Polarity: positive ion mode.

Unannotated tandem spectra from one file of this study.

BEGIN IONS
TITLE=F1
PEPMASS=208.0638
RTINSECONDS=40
208.0638 100
END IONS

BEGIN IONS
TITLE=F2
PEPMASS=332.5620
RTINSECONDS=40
332.5620 100
END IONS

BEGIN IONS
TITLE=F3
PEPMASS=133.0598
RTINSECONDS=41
133.0598 100
END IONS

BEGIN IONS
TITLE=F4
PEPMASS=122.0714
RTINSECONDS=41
122.0714 100
120.0658 5
END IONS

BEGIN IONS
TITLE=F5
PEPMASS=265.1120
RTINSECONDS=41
265.1119 100
END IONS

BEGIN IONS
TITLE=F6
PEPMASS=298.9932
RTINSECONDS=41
298.9931 100
END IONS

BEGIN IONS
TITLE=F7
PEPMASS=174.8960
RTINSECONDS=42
174.8959 100
END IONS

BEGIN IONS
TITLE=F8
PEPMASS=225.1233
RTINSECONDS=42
225.1233 100
END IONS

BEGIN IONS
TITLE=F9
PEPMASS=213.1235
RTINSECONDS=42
213.1233 100
END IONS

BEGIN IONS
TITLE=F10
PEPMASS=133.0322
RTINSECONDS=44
133.0324 100
END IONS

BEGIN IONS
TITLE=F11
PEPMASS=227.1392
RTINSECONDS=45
227.1396 100
END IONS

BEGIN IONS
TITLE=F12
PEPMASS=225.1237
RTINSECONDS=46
225.1237 100
END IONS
